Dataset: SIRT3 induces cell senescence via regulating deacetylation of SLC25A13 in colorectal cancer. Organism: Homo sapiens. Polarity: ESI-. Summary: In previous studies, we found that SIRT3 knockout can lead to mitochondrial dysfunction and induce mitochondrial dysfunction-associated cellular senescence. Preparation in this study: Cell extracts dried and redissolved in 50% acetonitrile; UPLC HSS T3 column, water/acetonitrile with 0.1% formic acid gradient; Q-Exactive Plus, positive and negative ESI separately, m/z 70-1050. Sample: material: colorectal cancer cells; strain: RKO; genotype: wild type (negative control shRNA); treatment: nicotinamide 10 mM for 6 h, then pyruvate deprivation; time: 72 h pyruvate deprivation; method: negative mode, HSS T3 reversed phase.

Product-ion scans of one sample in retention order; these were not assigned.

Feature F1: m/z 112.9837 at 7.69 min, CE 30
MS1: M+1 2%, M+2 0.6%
strong (>30%): 68.994 69.033
medium (5-30%): 85.028

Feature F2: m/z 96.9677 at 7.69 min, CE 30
strong (>30%): 78.957
medium (5-30%): 96.968

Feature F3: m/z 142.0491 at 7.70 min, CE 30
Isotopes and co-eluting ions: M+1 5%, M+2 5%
strong (>30%): 142.049
medium (5-30%): 99.043
weak (<5%): 63.988 71.048 83.902

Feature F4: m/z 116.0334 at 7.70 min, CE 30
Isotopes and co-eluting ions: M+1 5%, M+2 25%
strong (>30%): 73.028
medium (5-30%): 59.012 74.023 99.007 99.924 116.033
weak (<5%): 88.039 98.023

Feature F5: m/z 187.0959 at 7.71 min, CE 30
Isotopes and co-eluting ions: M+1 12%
strong (>30%): 125.095 141.866 187.096
medium (5-30%): 59.012 61.987 78.957 87.923 99.924 115.919 116.927 125.871 126.099 157.861 159.877 169.085
weak (<5%): 97.064 123.944

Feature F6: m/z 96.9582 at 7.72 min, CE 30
strong (>30%): 78.957
medium (5-30%): 96.958

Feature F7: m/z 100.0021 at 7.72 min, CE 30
strong (>30%): 57.033 72.991 100.002
medium (5-30%): 59.012 69.928 71.012 73.028
weak (<5%): 58.908 83.012

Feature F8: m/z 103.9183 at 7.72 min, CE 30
strong (>30%): 103.918
medium (5-30%): 72.991 74.023 75.007
weak (<5%): 59.012 71.021 72.007 87.923

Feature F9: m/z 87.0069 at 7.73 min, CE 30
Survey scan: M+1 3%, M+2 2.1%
strong (>30%): 87.007
medium (5-30%): 59.012 69.105
weak (<5%): 52.258 62.522 70.751

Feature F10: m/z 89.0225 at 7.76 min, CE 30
strong (>30%): 60.991 89.023

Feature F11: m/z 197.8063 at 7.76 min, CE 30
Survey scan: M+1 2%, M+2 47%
strong (>30%): 160.840 162.837 197.806
medium (5-30%): 103.918
weak (<5%): 141.911

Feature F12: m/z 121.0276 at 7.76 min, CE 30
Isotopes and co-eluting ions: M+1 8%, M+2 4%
strong (>30%): 121.028
medium (5-30%): 94.028
weak (<5%): 61.987 66.033 93.033 108.020

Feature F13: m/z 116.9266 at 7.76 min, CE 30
strong (>30%): 73.028 116.927
medium (5-30%): 99.007 99.924
weak (<5%): 59.012 72.007 74.023

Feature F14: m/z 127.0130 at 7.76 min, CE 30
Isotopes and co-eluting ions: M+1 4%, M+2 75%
strong (>30%): 127.013
medium (5-30%): 82.028 83.048 84.043 86.023
weak (<5%): 83.012

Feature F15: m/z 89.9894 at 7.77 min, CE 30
strong (>30%): 60.991 61.995 62.996 89.990
medium (5-30%): 88.010

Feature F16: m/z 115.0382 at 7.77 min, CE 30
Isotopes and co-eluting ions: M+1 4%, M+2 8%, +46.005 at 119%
strong (>30%): 59.012 71.048 72.044 74.023 88.039 98.023 99.924 115.038
medium (5-30%): 92.933 97.930

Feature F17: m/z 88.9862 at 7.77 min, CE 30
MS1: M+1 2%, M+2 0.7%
strong (>30%): 60.991 88.986
medium (5-30%): 71.012
weak (<5%): 87.007

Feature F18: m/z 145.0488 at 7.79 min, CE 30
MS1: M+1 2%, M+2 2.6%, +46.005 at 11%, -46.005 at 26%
strong (>30%): 83.048 101.059 102.033 102.054 128.034 145.049
medium (5-30%): 54.902 59.012 59.091 81.032 99.080 127.039

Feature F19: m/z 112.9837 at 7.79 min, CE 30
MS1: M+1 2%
strong (>30%): 68.994 69.033
medium (5-30%): 85.028

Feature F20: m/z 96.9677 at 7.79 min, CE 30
strong (>30%): 78.957
medium (5-30%): 96.968

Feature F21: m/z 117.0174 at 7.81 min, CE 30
strong (>30%): 73.028
medium (5-30%): 59.012 72.007 74.023 99.007 99.924 117.017

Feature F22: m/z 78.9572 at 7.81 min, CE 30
strong (>30%): 78.957
weak (<5%): 63.961 69.376

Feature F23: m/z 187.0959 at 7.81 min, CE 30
strong (>30%): 125.095 141.866 187.096
medium (5-30%): 59.012 61.986 87.923 97.064 99.924 115.919 116.926 125.871 126.099 157.861 159.877
weak (<5%): 169.085

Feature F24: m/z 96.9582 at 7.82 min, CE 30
strong (>30%): 78.957
medium (5-30%): 96.958

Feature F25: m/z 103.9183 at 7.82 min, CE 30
strong (>30%): 103.918
medium (5-30%): 59.012 72.991 74.023 75.007
weak (<5%): 52.923 72.007 87.924 91.905

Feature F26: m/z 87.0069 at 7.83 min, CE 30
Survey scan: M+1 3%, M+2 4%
strong (>30%): 87.007
medium (5-30%): 69.018
weak (<5%): 59.012 69.014

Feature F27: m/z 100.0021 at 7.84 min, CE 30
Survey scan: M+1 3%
strong (>30%): 57.033 72.991 73.028 100.002
medium (5-30%): 59.012 71.012
weak (<5%): 83.012

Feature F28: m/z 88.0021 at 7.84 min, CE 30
strong (>30%): 60.991
medium (5-30%): 71.012

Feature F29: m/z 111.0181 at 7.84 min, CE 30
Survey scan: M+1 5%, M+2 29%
strong (>30%): 111.018
weak (<5%): 67.028 68.012 70.010 70.028 78.957 83.048 107.985

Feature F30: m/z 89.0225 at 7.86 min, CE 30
strong (>30%): 60.991 89.023

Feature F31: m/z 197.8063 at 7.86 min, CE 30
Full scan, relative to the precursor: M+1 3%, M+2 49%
strong (>30%): 160.840 162.837 197.806
medium (5-30%): 103.918

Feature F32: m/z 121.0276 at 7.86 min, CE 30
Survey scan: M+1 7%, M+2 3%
strong (>30%): 121.028
medium (5-30%): 94.028
weak (<5%): 61.986 66.033 108.020

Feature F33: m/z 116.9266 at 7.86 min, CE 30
strong (>30%): 73.028 116.927
medium (5-30%): 74.023 99.007 99.924
weak (<5%): 59.012 72.007

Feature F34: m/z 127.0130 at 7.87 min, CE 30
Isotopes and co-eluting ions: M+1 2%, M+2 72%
strong (>30%): 82.028 127.013
medium (5-30%): 83.048 84.044
weak (<5%): 79.004 85.028 103.031

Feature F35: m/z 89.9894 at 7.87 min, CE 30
strong (>30%): 60.991 61.995 62.995 89.990
medium (5-30%): 59.017 72.015 73.020 88.010

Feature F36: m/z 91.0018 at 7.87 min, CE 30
strong (>30%): 62.996 65.013
medium (5-30%): 56.963 60.991 71.022

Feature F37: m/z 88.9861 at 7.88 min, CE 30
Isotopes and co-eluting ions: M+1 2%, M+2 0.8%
strong (>30%): 60.991 88.986
medium (5-30%): 71.012
weak (<5%): 87.007

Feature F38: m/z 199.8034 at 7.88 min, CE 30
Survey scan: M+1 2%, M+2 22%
strong (>30%): 162.837 164.834 199.803
medium (5-30%): 88.986 103.918 110.968
weak (<5%): 139.111

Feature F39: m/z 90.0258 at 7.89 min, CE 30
strong (>30%): 90.026
medium (5-30%): 60.991 61.995 62.995
weak (<5%): 59.898 71.022 72.015 88.011

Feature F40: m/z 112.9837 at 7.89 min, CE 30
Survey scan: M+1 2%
strong (>30%): 68.994 69.033
medium (5-30%): 85.027

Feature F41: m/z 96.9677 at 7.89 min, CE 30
strong (>30%): 78.957
medium (5-30%): 96.968

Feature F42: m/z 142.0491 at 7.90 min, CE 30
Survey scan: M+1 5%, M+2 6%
strong (>30%): 68.005 142.049
medium (5-30%): 99.043
weak (<5%): 127.170

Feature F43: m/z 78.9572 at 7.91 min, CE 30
strong (>30%): 78.957
weak (<5%): 63.961

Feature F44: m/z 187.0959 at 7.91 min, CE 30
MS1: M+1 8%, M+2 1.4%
strong (>30%): 125.095 187.096
medium (5-30%): 59.012 97.064 99.924 115.919 123.944 125.871 126.099 141.866 157.861 159.877
weak (<5%): 87.923 116.927 169.085

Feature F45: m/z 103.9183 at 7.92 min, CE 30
strong (>30%): 103.918
medium (5-30%): 59.012 72.991 75.007
weak (<5%): 50.917 71.023 72.007 74.023 87.924

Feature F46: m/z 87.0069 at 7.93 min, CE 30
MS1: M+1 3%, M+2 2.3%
strong (>30%): 87.007
weak (<5%): 50.895 59.012 59.063

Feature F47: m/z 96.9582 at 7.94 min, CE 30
strong (>30%): 78.957
medium (5-30%): 96.958

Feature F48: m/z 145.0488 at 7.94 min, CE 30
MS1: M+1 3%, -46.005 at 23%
strong (>30%): 83.048 101.059 102.033 102.054 145.049
medium (5-30%): 59.012 71.023 99.079 109.085 115.919 128.034

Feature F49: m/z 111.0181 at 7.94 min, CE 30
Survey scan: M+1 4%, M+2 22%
strong (>30%): 111.018
weak (<5%): 55.017 67.017 67.028 68.012 70.009 78.957 83.012 84.007

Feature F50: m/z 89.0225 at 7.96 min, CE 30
strong (>30%): 60.991 89.023
weak (<5%): 87.007

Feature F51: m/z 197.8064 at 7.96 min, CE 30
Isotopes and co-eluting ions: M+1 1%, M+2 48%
strong (>30%): 160.840 162.837 197.806
medium (5-30%): 103.918

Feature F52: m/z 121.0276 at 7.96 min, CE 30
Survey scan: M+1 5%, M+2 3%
strong (>30%): 121.028
medium (5-30%): 94.028
weak (<5%): 61.986 66.033 93.033 108.020

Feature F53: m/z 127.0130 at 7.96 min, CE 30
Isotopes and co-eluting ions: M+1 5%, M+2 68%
strong (>30%): 82.028 127.013
medium (5-30%): 83.048 84.044 104.003

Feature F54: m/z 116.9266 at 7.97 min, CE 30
strong (>30%): 73.028 116.927
medium (5-30%): 74.023 99.007 99.924
weak (<5%): 59.012

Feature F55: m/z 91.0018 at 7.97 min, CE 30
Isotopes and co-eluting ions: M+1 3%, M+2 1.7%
strong (>30%): 62.995 65.013
medium (5-30%): 52.071 71.024

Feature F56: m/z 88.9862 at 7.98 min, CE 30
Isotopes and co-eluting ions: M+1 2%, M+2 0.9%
strong (>30%): 60.991 88.986
medium (5-30%): 71.012

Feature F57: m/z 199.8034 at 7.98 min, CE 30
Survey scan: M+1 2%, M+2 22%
strong (>30%): 162.837 164.834 199.803
medium (5-30%): 88.986 103.918 110.968

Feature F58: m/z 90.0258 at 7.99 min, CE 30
strong (>30%): 90.026
medium (5-30%): 60.991 61.995 62.995
weak (<5%): 50.988 72.015

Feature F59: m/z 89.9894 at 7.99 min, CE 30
strong (>30%): 60.991 61.995 62.995 89.990
medium (5-30%): 63.906 72.015

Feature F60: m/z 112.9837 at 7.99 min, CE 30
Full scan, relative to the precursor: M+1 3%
strong (>30%): 68.994 69.033
medium (5-30%): 85.028

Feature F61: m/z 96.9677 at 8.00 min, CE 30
strong (>30%): 78.957
medium (5-30%): 96.968

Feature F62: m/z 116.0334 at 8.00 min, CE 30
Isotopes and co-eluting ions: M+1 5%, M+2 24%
strong (>30%): 73.028
medium (5-30%): 59.012 74.023 99.007 99.924 116.033
weak (<5%): 98.023

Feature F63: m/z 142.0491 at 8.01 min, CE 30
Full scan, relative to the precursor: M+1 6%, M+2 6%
strong (>30%): 142.049
medium (5-30%): 99.043
weak (<5%): 83.152 83.298 85.679 96.837 99.607
